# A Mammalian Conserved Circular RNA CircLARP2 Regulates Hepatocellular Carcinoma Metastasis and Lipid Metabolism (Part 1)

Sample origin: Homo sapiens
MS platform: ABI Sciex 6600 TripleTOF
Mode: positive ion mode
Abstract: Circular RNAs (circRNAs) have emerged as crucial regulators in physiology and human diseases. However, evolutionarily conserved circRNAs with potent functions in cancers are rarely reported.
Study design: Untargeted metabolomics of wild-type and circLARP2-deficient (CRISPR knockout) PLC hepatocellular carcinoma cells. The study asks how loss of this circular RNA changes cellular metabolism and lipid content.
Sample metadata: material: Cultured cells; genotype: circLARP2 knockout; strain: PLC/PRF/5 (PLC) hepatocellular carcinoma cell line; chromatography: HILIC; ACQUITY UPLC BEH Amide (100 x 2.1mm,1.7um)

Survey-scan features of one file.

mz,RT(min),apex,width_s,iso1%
993.8994,18.12,2.7e6,10,-
537.4871,18.12,2.6e6,4,-
711.6274,18.12,1.7e6,5,-
1010.9089,18.13,1.9e7,10,-
549.5231,18.13,6.3e6,6,-
1401.3119,18.14,2.6e7,4,107
217.1947,18.14,7.7e6,5,-
679.6368,18.14,6.0e6,5,46
367.3351,18.14,5.9e6,8,30
1073.9975,18.14,5.8e6,4,106
1358.2672,18.14,5.6e6,4,104
760.5836,18.14,5.0e6,55,-
632.6326,18.14,3.9e6,6,-
271.2415,18.14,3.3e6,5,-
1347.2641,18.14,3.2e6,4,90
705.6534,18.14,2.8e6,4,-
885.8280,18.14,2.0e6,3,-
257.2258,18.15,2.3e7,5,22
259.2416,18.15,1.9e7,5,20
215.1790,18.15,1.9e7,5,18
287.2727,18.15,1.9e7,5,24
727.6348,18.15,1.3e7,5,63
229.1946,18.15,1.2e7,5,24
893.7910,18.15,6.9e6,5,-
663.4526,18.15,5.1e6,175,-
327.3038,18.15,4.7e6,5,-
299.2728,18.15,4.7e6,5,-
240.2680,18.15,3.4e6,5,-
231.2102,18.15,2.8e6,3,-
1011.9123,18.15,1.5e7,9,-
273.2571,18.15,1.3e7,5,18
201.1634,18.15,1.2e7,5,15
203.1791,18.15,1.1e7,5,24
247.2415,18.15,1.0e7,5,24
1036.9238,18.15,9.2e6,5,65
313.2882,18.15,8.7e6,5,25
219.2102,18.15,7.8e6,5,-
970.8578,18.15,7.7e6,4,59
867.7755,18.15,6.7e6,6,-
1380.2485,18.15,6.2e6,6,113
261.2572,18.15,6.0e6,5,-
245.2258,18.15,5.7e6,5,-
255.2102,18.15,4.8e6,4,-
697.5913,18.15,4.4e6,6,57
285.2570,18.15,4.4e6,5,-
274.2736,18.15,4.3e6,180,-
205.1947,18.15,4.2e6,5,-
221.2259,18.15,3.5e6,5,-
1035.9120,18.15,3.3e6,4,-
207.2102,18.15,3.3e6,5,-
235.2415,18.15,2.7e6,5,-
919.8060,18.15,2.5e6,5,-
234.2291,18.15,2.2e6,3,-
241.1947,18.15,1.9e6,2,-
580.5737,18.15,1.9e6,3,-
671.5744,18.16,8.1e6,5,51
1332.2538,18.16,5.8e6,4,74
1062.9401,18.16,5.1e6,6,95
268.2992,18.16,5.0e6,4,-
737.6945,18.16,4.7e6,4,59
928.8677,18.16,3.9e6,12,-
1023.8915,18.16,2.8e6,9,-
815.6982,18.16,1.6e6,5,-
670.6480,18.18,1.4e7,4,43
877.8017,18.18,6.2e6,31,-
1354.2330,18.18,5.2e6,4,113
1427.3257,18.18,4.7e6,5,108
996.8729,18.18,4.6e6,7,79
589.5182,18.18,4.5e6,7,-
731.6694,18.18,3.5e6,5,-
1021.9655,18.18,2.8e6,3,-
683.5959,18.18,2.7e6,9,-
875.7886,18.18,1.9e6,3,-
842.7637,18.18,1.5e6,4,-
774.7106,18.19,1.7e7,4,63
673.6121,18.19,1.6e7,4,52
894.8443,18.19,1.6e7,5,68
753.6503,18.19,1.5e7,4,53
977.8486,18.19,6.9e6,4,84
1328.2176,18.19,3.9e6,3,106
723.6064,18.19,3.3e6,3,-
1026.9384,18.19,2.5e6,6,-
647.5967,18.20,2.3e7,5,39
998.9102,18.20,2.3e7,6,82
951.8332,18.20,1.5e7,4,51
619.5642,18.20,9.5e6,8,40
779.6654,18.20,8.6e6,3,45
645.5812,18.20,6.8e6,6,44
621.5809,18.20,6.7e6,6,44
925.8154,18.20,5.6e6,5,89
593.5485,18.20,4.8e6,6,39
699.6279,18.20,3.3e6,4,-
1088.9556,18.20,2.4e6,7,84
800.7264,18.21,2.2e7,5,64
643.6009,18.21,2.0e7,6,48
942.8831,18.21,1.3e7,15,79
921.8221,18.21,1.3e7,5,76
805.6819,18.21,8.7e6,4,65
645.6143,18.21,8.0e6,5,-
535.5075,18.21,4.8e6,5,40
282.2787,18.21,2.1e6,169,-
900.8004,18.21,1.6e6,4,-
944.8993,18.22,2.3e7,5,60
899.8418,18.22,1.3e7,5,68
383.3663,18.22,1.1e7,7,36
948.9322,18.22,1.0e7,4,65
934.9187,18.22,9.0e6,3,58
1711.6428,18.22,6.3e6,3,120
630.5523,18.22,3.0e6,9,-
509.4915,18.22,2.5e6,4,-
1024.9212,18.22,2.5e6,7,-
301.2883,18.22,2.3e6,8,-
885.7651,18.23,1.1e7,5,70
1716.5976,18.23,4.6e6,3,127
1737.6548,18.23,4.4e6,3,128
1685.6248,18.23,4.3e6,4,143
1743.6143,18.23,3.1e6,3,-
821.7938,18.24,2.2e7,4,59
831.6970,18.24,4.7e6,5,-
859.7498,18.24,4.5e6,4,-
922.9139,18.24,4.4e6,5,60
1691.5810,18.24,4.3e6,2,-
908.9002,18.24,4.0e6,3,-
695.5746,18.24,2.9e6,3,-
732.5519,18.24,2.0e6,11,-
826.7417,18.25,1.9e7,5,64
621.5582,18.25,1.8e7,5,45
851.7868,18.27,3.4e6,22,-
647.6284,18.27,1.7e6,7,-
713.6428,18.28,2.0e7,5,51
715.6600,18.28,1.0e7,6,52
595.5440,18.28,7.8e6,5,49
1071.0026,18.28,7.8e6,5,78
1056.9873,18.28,5.9e6,5,74
1007.8389,18.29,8.8e6,6,70
1017.8821,18.29,8.4e6,7,60
647.5725,18.29,6.5e6,6,45
969.8926,18.29,5.8e6,9,74
710.6791,18.29,2.8e6,5,-
664.4563,18.29,2.7e6,173,-
1040.9543,18.30,1.2e7,8,86
981.8228,18.30,1.0e7,6,58
1030.9706,18.30,8.4e6,7,69
887.8406,18.30,3.1e6,6,-
849.7722,18.30,2.0e6,21,-
1033.8492,18.30,1.6e6,6,-
930.8884,18.31,9.3e6,6,70
813.6831,18.31,1.9e6,7,-
549.4868,18.32,2.1e7,6,31
575.5024,18.32,1.7e7,8,44
904.8707,18.32,1.7e7,6,72
1044.9865,18.32,1.1e7,8,80
1038.9405,18.32,1.0e7,8,91
631.6007,18.32,8.8e6,7,54
577.5539,18.32,8.3e6,6,-
523.4713,18.32,5.7e6,6,47
994.9163,18.32,4.1e6,7,67
699.6060,18.32,2.1e6,4,-
607.5643,18.33,2.0e7,6,42
906.8865,18.33,1.2e7,6,60
883.8073,18.33,1.1e7,6,75
955.8077,18.33,6.0e6,5,66
1018.9686,18.33,5.9e6,6,78
673.5891,18.33,4.6e6,7,53
909.8228,18.33,4.5e6,3,45
861.8253,18.33,4.4e6,6,-
725.6216,18.33,2.9e6,5,-
852.8361,18.35,1.2e7,6,57
913.8175,18.35,9.3e6,4,60
685.6116,18.35,7.4e6,12,49
1024.9031,18.35,5.7e6,5,86
968.9005,18.35,4.7e6,11,-
857.7912,18.35,4.3e6,6,51
1005.9563,18.35,3.7e6,6,-
565.5172,18.35,3.0e6,5,-
1050.9212,18.35,2.4e6,6,95
603.5681,18.35,2.3e6,3,-
835.8089,18.35,2.3e6,7,-
593.5488,18.35,2.1e6,8,-
929.7919,18.35,1.7e6,3,65
837.8088,18.35,1.6e6,9,-
591.5338,18.36,7.2e6,6,50
998.8895,18.36,3.1e6,6,86
1090.9722,18.36,2.5e6,5,78
947.8403,18.36,1.9e6,3,-
956.8996,18.36,1.8e6,9,70
701.6432,18.37,1.4e7,5,58
1028.9538,18.37,1.4e7,5,65
1005.8804,18.37,9.0e6,3,66
1064.9552,18.37,4.9e6,9,76
617.5503,18.37,4.1e6,5,39
671.5740,18.37,2.0e6,6,-
979.8645,18.38,1.3e7,5,65
1483.3884,18.38,1.3e7,5,121
1026.9417,18.38,1.2e7,5,74
1463.3315,18.38,1.0e7,5,50
1462.3244,18.38,6.8e6,5,-
1488.3439,18.38,4.0e6,3,77
771.6406,18.38,2.5e6,4,-
1212.9860,18.38,2.3e6,5,89
995.8390,18.38,2.2e6,6,74
1020.9271,18.38,2.1e6,4,87
1105.0388,18.38,1.6e6,3,-
1102.0280,18.39,9.9e6,5,93
733.6845,18.39,6.5e6,6,47
217.1947,18.39,5.0e6,5,-
299.2727,18.39,3.3e6,5,-
285.2571,18.39,2.9e6,5,-
1283.0654,18.39,2.5e6,6,86
235.2414,18.39,2.1e6,4,-
609.5612,18.39,2.1e6,3,-
1439.3219,18.39,2.1e6,4,104
419.3150,18.39,1.7e6,164,-
647.5968,18.39,1.7e6,11,-
231.2102,18.39,1.5e6,6,-
243.2103,18.40,1.8e7,5,21
257.2258,18.40,1.7e7,4,20
287.2726,18.40,1.3e7,4,23
215.1790,18.40,1.2e7,5,18
259.2416,18.40,1.1e7,4,26
273.2571,18.40,8.3e6,4,27
229.1946,18.40,7.9e6,5,22
203.1791,18.40,7.5e6,5,17
247.2415,18.40,7.3e6,4,21
201.1634,18.40,6.6e6,6,20
778.7394,18.40,5.6e6,6,53
313.2881,18.40,4.8e6,5,-
219.2103,18.40,4.8e6,5,21
261.2571,18.40,4.3e6,4,-
245.2258,18.40,3.4e6,5,-
255.2102,18.40,2.9e6,4,-
327.3039,18.40,2.6e6,5,-
221.2258,18.40,2.5e6,6,-
207.2102,18.40,2.1e6,3,-
1054.9696,18.40,2.0e6,3,-
745.6244,18.40,1.9e6,5,-
759.7006,18.40,1.7e6,6,58
732.5525,18.40,1.6e6,20,-
719.6694,18.40,1.5e6,2,-
249.2572,18.40,1.5e6,4,-
1076.0127,18.41,2.1e7,5,78
675.6282,18.41,1.7e7,6,46
922.8743,18.41,1.3e7,5,55
1436.3103,18.41,7.5e6,6,136
233.2258,18.41,7.1e6,4,20
970.9154,18.41,5.1e6,15,73
673.6470,18.41,4.5e6,6,45
671.6322,18.41,3.9e6,6,69
707.6689,18.41,3.5e6,5,49
589.5178,18.41,3.1e6,6,50
1414.3287,18.41,2.9e6,4,105
1018.9141,18.41,2.6e6,4,-
271.2414,18.41,1.9e6,6,-
537.4871,18.41,1.6e6,4,-
923.8377,18.42,1.1e7,5,78
901.8566,18.42,8.1e6,6,68
972.9306,18.42,6.0e6,6,62
563.5024,18.42,3.2e6,8,38
737.6945,18.42,2.1e6,4,-
1405.3414,18.43,1.8e7,4,108
875.8406,18.43,1.7e7,5,68
776.7263,18.43,1.6e7,4,62
802.7421,18.43,4.5e6,4,42
927.8719,18.43,3.5e6,7,66
205.1947,18.43,2.3e6,6,-
735.6270,18.43,1.9e6,5,57
509.4919,18.43,1.8e6,6,-
673.6138,18.43,1.5e6,6,-
849.8252,18.44,7.2e6,5,67
781.6819,18.44,7.1e6,4,51
913.7955,18.44,4.0e6,5,64
1410.2956,18.44,2.9e6,4,108
383.3302,18.44,2.8e6,122,-
871.8072,18.45,1.4e7,4,58
367.3351,18.45,1.3e7,9,32
953.8273,18.45,1.2e7,5,70
828.7583,18.45,1.0e7,4,59
698.6795,18.45,3.4e6,4,-
833.7121,18.45,3.1e6,5,61
1379.3279,18.45,3.1e6,3,114
1655.5378,18.45,2.6e6,3,104
996.9303,18.45,2.0e6,14,-
1631.5219,18.45,1.7e6,3,-
695.5744,18.45,1.5e6,3,-
383.3664,18.46,1.1e7,6,27
621.5604,18.46,5.8e6,4,49
677.6189,18.46,5.4e6,4,49
1035.8700,18.46,4.8e6,5,79
1085.0207,18.46,4.1e6,4,92
1629.5189,18.46,2.7e6,3,-
741.6740,18.46,2.5e6,5,-
301.2883,18.46,2.4e6,11,-
977.9679,18.46,1.5e6,4,-
922.8552,18.48,2.5e7,5,73
687.6272,18.48,2.1e7,9,52
854.7730,18.48,6.9e6,6,57
927.8119,18.48,6.7e6,5,68
675.6035,18.48,6.6e6,5,49
1099.0357,18.48,5.6e6,5,76
1067.9733,18.48,3.7e6,8,-
1045.9108,18.48,3.1e6,6,73
659.6317,18.48,2.8e6,6,-
879.8168,18.48,2.6e6,18,44
1446.3755,18.48,2.4e6,5,-
859.7306,18.48,1.9e6,4,-
743.6892,18.48,1.9e6,2,-
1072.0068,18.48,1.6e6,4,-
338.3412,18.49,5.0e6,173,-
769.6806,18.49,2.5e6,8,-
701.6199,18.49,1.6e6,4,-
788.6130,18.49,1.5e6,17,-
1009.8537,18.50,9.0e6,6,80
636.5998,18.50,2.1e6,11,-
1022.9441,18.50,2.1e6,4,70
661.6119,18.51,2.0e7,12,45
1073.0185,18.51,1.1e7,6,64
1047.0006,18.51,1.1e7,5,59
381.3507,18.51,8.8e6,5,29
1059.0018,18.51,7.7e6,6,68
1032.9831,18.51,7.2e6,8,62
932.9027,18.51,6.9e6,5,54
1066.9716,18.51,4.5e6,9,-
959.9211,18.51,1.8e6,5,-
551.5026,18.52,1.7e7,8,37
633.6167,18.52,1.3e7,6,43
906.8840,18.52,9.9e6,6,84
983.8382,18.52,7.6e6,6,59
718.6756,18.52,5.2e6,6,-
934.9175,18.52,3.9e6,6,41
911.8387,18.52,3.8e6,5,62
738.7097,18.52,3.4e6,6,69
1052.9373,18.52,2.3e6,6,96
896.8411,18.52,2.1e6,6,-
764.7261,18.52,1.9e6,8,-
957.8226,18.52,1.9e6,6,-
1460.3939,18.52,1.7e6,6,-
580.5731,18.52,1.6e6,7,-
711.6271,18.52,1.5e6,6,-
1079.9535,18.52,1.5e6,10,-
941.8495,18.54,1.0e7,5,69
607.6009,18.54,7.4e6,5,47
743.6651,18.54,5.6e6,5,54
1241.0187,18.54,3.8e6,5,88
880.8683,18.54,3.0e6,7,70
1056.9852,18.57,5.5e6,5,57
1033.9133,18.57,3.6e6,4,79
1054.9728,18.57,3.5e6,7,86
729.6761,18.57,3.0e6,5,60
923.8402,18.57,2.9e6,3,-
949.8536,18.57,2.9e6,3,-
637.5906,18.57,2.5e6,7,52
701.6433,18.57,2.1e6,5,-
885.8225,18.57,1.8e6,5,-
1092.9850,18.57,1.5e6,6,-
997.9327,18.57,1.5e6,7,-
619.5650,18.57,1.5e6,6,-
1007.8965,18.58,1.3e7,4,60
951.8687,18.58,1.1e7,4,73
591.5339,18.58,4.2e6,5,46
589.5542,18.58,3.4e6,7,42
1023.8714,18.58,2.9e6,3,67
565.5192,18.58,2.1e6,5,47
699.6637,18.58,1.9e6,4,62
703.6592,18.59,1.4e7,5,52
981.8803,18.59,8.6e6,4,78
677.6446,18.59,7.3e6,4,40
617.5498,18.59,2.7e6,4,45
1000.9630,18.59,2.2e6,4,69
955.8594,18.59,1.5e6,4,95
997.8529,18.59,1.5e6,4,51
563.5389,18.61,2.2e7,6,43
950.9081,18.61,2.1e7,5,60
925.8534,18.61,1.4e7,5,71
972.9305,18.61,1.3e7,5,77
974.9460,18.61,1.2e7,5,53
1539.4515,18.61,5.4e6,4,126
929.8870,18.61,5.1e6,4,80
848.7684,18.61,3.2e6,60,-
675.6274,18.61,2.5e6,4,68
998.9472,18.61,2.0e6,15,84
799.6718,18.61,1.6e6,4,78
701.6787,18.61,1.6e6,5,-
758.5680,18.61,1.5e6,15,-
537.5233,18.62,2.2e7,5,38
565.5546,18.62,1.6e7,6,39
675.6618,18.62,1.0e7,5,44
903.8723,18.62,8.1e6,5,54
1130.0596,18.62,7.4e6,4,104
1518.3862,18.62,5.4e6,4,124
761.7158,18.62,4.7e6,5,74
535.5078,18.62,3.6e6,6,22
617.5851,18.62,3.5e6,6,-
806.7740,18.62,3.4e6,6,59
1495.3840,18.62,3.0e6,6,-
1366.1470,18.62,2.9e6,4,46
1286.0060,18.62,2.1e6,7,120
747.6996,18.62,1.5e6,5,-
594.5894,18.63,3.7e6,4,23
299.2727,18.63,3.0e6,11,-
1365.1442,18.63,2.0e6,4,-
